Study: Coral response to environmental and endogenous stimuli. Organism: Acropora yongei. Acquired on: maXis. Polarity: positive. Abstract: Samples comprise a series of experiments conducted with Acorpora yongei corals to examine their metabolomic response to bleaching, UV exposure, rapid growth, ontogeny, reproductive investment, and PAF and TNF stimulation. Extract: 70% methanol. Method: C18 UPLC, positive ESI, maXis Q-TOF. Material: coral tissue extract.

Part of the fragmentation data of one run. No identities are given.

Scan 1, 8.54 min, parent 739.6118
136.0063|92
184.0720|150
207.1016|108
243.9479|90
262.9156|121
332.9526|96
350.8723|75
378.3343|135
379.1709|94
381.2960|999
381.3426|112
382.2987|291
385.1427|106
409.0134|148
409.2872|127
437.8474|121
470.7328|117
552.4713|81
556.8207|114
563.9911|125
569.7672|117
577.1971|85
638.8068|96
646.1414|81
658.7276|98
721.7144|94
737.3834|81
737.4968|112

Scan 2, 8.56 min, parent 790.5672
135.0056|34
146.9886|29
158.9670|41
184.0745|999
185.0760|43
232.0914|39
329.2339|27
354.9627|42
360.9721|33
378.9349|33
381.2991|33
395.9189|29
400.1991|27
477.7324|27
534.8209|35
542.8313|43
548.2745|30
583.4984|30
584.5025|35
590.2470|32
606.4944|26
631.8549|32
652.2217|32
662.7542|26
729.4834|128
758.5616|39
788.5651|78
790.5628|276

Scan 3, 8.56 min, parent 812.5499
226.9522|258
227.9593|129
336.9156|219
362.9258|171
370.8737|146
404.9068|191
422.2401|132
440.2498|139
453.3405|205
482.3675|136
507.8544|171
565.3915|136
584.8105|136
610.8124|153
625.2241|164
629.4741|526
640.7505|195
699.2347|153
739.6772|153
749.3320|125
752.2112|143
753.4614|999
754.4696|533
755.4351|153
755.4774|195
794.5349|129
809.5079|167
812.5501|832

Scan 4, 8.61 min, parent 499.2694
121.1064|113
159.0714|107
170.9979|113
174.9562|103
191.1067|110
226.9475|152
228.0598|223
231.2096|129
277.2143|124
287.0469|108
289.1548|131
313.1526|121
315.1591|582
316.1660|171
321.0534|152
333.1724|175
333.2415|165
334.2465|165
341.1787|999
342.1828|252
343.1844|196
348.1483|394
348.6653|239
355.1085|112
361.1591|331
361.6593|124
370.1680|102
499.2645|351

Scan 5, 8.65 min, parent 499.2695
131.0863|81
137.1412|90
147.1249|85
159.0715|81
163.0645|81
180.0976|92
191.1123|99
200.0457|89
204.1167|76
226.9503|175
229.1565|81
237.0257|95
289.1379|107
294.9365|100
315.1649|367
333.2419|148
339.0300|92
341.1781|999
341.3131|76
342.1832|223
343.1794|96
348.1508|193
349.1513|80
359.1913|126
361.1586|235
361.6636|181
419.7395|82
497.2831|77

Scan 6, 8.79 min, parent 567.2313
135.0077|333
157.1021|148
158.9639|521
169.1196|160
177.0948|163
184.0826|194
203.1396|154
221.1477|188
226.9518|521
229.0750|157
259.1182|182
276.1997|210
277.1730|139
299.0002|130
357.2642|145
362.9478|160
371.7474|133
413.2703|148
430.2843|139
432.8476|139
484.8524|142
485.4310|136
518.1531|148
523.2117|207
524.2139|166
549.2117|244
551.2225|170
567.2285|999

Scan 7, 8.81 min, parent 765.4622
125.0017|43
181.0898|39
184.0737|999
185.0777|52
195.1029|42
226.9548|67
270.9662|34
288.9350|38
299.2070|40
378.9075|37
409.8592|39
418.8890|36
434.3275|44
482.3675|46
489.2372|58
491.2875|40
515.2675|36
516.2663|37
518.8107|52
541.8437|49
590.3094|39
595.7616|33
604.8309|32
683.2860|49
699.3605|33
701.0245|36
763.5406|37
765.4574|354

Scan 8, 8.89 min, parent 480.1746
104.9723|64
184.9015|92
212.8600|62
217.1009|67
218.8884|331
219.1072|70
220.8856|255
228.8851|220
229.1019|65
230.8785|106
259.1513|85
268.9319|79
295.1205|76
301.1986|412
302.2015|118
303.1936|199
304.2057|64
307.8639|73
325.0145|81
341.0362|89
383.0631|63
399.8358|64
416.7606|90
439.1440|999
440.1455|445
440.4741|105
441.1383|540
451.2357|73

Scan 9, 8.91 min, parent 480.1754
104.9703|75
133.0882|81
140.9591|89
175.0586|72
180.0733|65
196.8913|73
202.8525|64
217.1022|61
218.8882|288
220.8825|173
228.8839|186
235.0959|71
240.9263|73
242.9135|84
256.9442|63
259.1609|64
261.1659|72
282.8708|80
299.1790|63
301.1980|215
302.1997|75
303.1958|150
367.8474|87
439.1422|999
439.3723|72
440.1504|202
441.1405|536
442.1446|96

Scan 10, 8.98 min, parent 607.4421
107.0873|330
109.1014|432
117.0719|505
119.0870|412
123.1198|250
129.0722|268
131.0878|378
135.1183|435
147.1150|260
149.1322|306
161.1328|360
163.1501|252
175.1521|347
183.1176|401
187.1112|330
199.1507|257
201.1644|252
215.1833|378
227.1742|268
241.1986|386
255.1774|281
257.1922|492
307.2411|273
331.2274|623
332.2346|309
333.2432|999
335.2634|497
589.4238|399

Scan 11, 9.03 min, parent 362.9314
90.9777|360
95.0871|411
108.0914|248
122.9773|324
123.0828|284
154.0613|289
158.9651|999
161.0226|238
167.1430|269
176.9783|309
179.1432|527
201.1053|264
226.9495|294
243.1402|218
249.1505|238
259.8652|289
261.2241|294
278.8953|203
291.2328|299
294.9260|233
295.2132|208
302.9153|213
307.2271|380
329.1829|198
331.2696|274
356.9145|213
361.1658|314
361.2447|517

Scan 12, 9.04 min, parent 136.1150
94.0749|87
103.0565|27
104.0488|84
105.0644|89
106.0665|178
107.0736|123
107.1305|27
108.0815|171
118.0662|75
119.0782|122
120.0823|638
121.0904|999
122.0959|187
122.9398|31
133.0747|70
134.0978|226
136.1136|324
